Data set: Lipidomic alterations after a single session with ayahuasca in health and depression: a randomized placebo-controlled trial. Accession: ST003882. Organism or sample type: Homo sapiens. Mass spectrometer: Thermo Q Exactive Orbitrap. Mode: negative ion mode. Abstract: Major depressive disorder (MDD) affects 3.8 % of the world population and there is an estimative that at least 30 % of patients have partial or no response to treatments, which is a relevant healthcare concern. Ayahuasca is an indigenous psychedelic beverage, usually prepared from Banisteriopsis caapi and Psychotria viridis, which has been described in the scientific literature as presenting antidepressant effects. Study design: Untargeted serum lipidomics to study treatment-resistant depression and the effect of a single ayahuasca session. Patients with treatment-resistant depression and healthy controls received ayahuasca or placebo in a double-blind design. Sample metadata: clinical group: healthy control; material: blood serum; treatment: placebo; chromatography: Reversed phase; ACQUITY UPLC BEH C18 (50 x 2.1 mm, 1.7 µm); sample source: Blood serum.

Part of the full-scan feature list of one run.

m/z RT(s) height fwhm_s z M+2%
141.0627 212 9.1e4 10 - -
123.0564 212 7.5e4 5 - -
209.9341 212 2.2e5 163 - -
194.9817 212 1.0e5 19 - -
157.0506 212 9.5e4 6 - -
189.9795 212 8.4e4 23 - -
257.1030 212 8.2e4 22 - -
116.9286 212 8.1e4 31 - -
145.0870 212 7.6e4 12 - -
319.9960 212 7.5e4 12 - -
400.9981 213 2.9e5 26 - -
194.9279 213 1.4e5 10 - -
334.8966 214 3.5e5 145 - -
347.8781 214 1.2e5 57 - -
216.9852 214 1.1e5 4 - -
450.8807 214 8.2e4 15 - -
357.1919 214 8.0e4 15 - -
425.0402 214 7.6e4 4 - -
305.2485 215 2.9e5 7 - -
146.9700 215 9.2e4 6 - -
141.0113 215 2.7e5 10 - -
224.9928 215 1.5e5 48 - -
287.9114 216 3.9e5 168 - -
392.8926 216 1.2e5 22 - -
165.0408 216 8.9e4 13 - -
353.9294 216 8.5e4 12 - -
216.9159 217 1.8e5 24 - -
146.9598 217 1.3e5 9 - -
216.9854 217 9.7e4 9 - -
255.1238 217 7.9e4 27 - -
188.0051 217 7.6e4 20 - -
467.3123 218 2.3e5 12 - -
264.9461 218 2.1e5 69 - -
412.8738 218 1.6e5 56 - -
336.8936 218 1.6e5 115 - -
306.2520 218 7.7e4 7 - -
141.0112 218 2.8e5 26 - -
376.8912 218 9.1e4 15 - -
217.0204 218 8.9e4 10 - -
117.0558 219 7.5e4 9 - -
468.8366 220 9.3e4 34 - -
452.8738 220 8.4e4 20 - -
157.0505 220 7.5e4 14 - -
401.2180 220 7.4e4 12 - -
122.0328 221 9.6e4 19 - -
270.8985 223 1.4e5 85 - -
543.2965 223 1.3e5 7 - -
253.1443 223 9.7e4 58 - -
593.4784 223 9.2e4 10 - -
136.8630 223 8.2e4 14 - -
256.9579 223 7.5e4 14 - -
216.9189 223 1.5e5 22 - -
376.9436 223 1.0e5 50 - -
385.9703 224 1.8e5 72 - -
335.8962 224 8.3e4 15 - -
173.0454 224 7.5e4 16 - -
146.9596 225 1.2e5 11 - -
258.9163 225 7.3e4 17 - -
125.9001 226 1.0e5 9 - -
293.9453 226 8.3e4 24 - -
433.9550 226 1.7e5 83 - -
246.9940 226 1.0e5 15 - -
155.1077 226 1.0e5 143 - -
146.9718 227 1.5e5 18 - -
314.8732 227 8.7e4 48 - -
217.0911 227 8.0e4 6 - -
157.9941 229 1.1e5 12 - -
318.0367 229 7.4e4 29 - -
146.9714 229 1.4e5 17 - -
418.9128 229 9.3e4 15 - -
254.9067 229 8.1e4 16 - -
329.1605 229 7.6e4 17 - -
140.9717 230 1.4e5 60 - -
173.1043 231 1.0e5 15 - -
216.9158 231 1.3e5 4 - -
125.9000 231 1.1e5 6 - -
142.0121 231 7.4e4 15 - -
290.9059 232 1.3e5 40 - -
146.9597 232 1.3e5 7 - -
444.2625 232 7.5e4 12 - -
469.8852 233 3.4e5 104 - -
429.1978 233 1.1e5 6 - -
419.2394 233 1.1e5 7 - -
393.2678 233 9.3e4 5 - -
413.2218 234 4.1e5 7 1 -
365.8885 234 1.6e5 94 - -
397.2441 234 1.1e5 6 - -
367.8856 234 8.1e4 23 - -
240.9454 234 7.8e4 33 - -
118.9182 234 7.3e4 3 - -
131.0713 234 8.8e4 20 - -
490.8728 235 1.1e5 20 - -
256.9580 235 1.0e5 49 - -
495.2252 235 8.9e4 6 - -
323.2202 235 7.3e4 7 - -
406.9360 236 8.7e4 99 - -
225.1133 236 8.4e4 21 - -
188.0104 236 9.3e4 11 - -
140.9734 237 9.4e4 6 - -
327.1806 238 1.0e5 75 - -
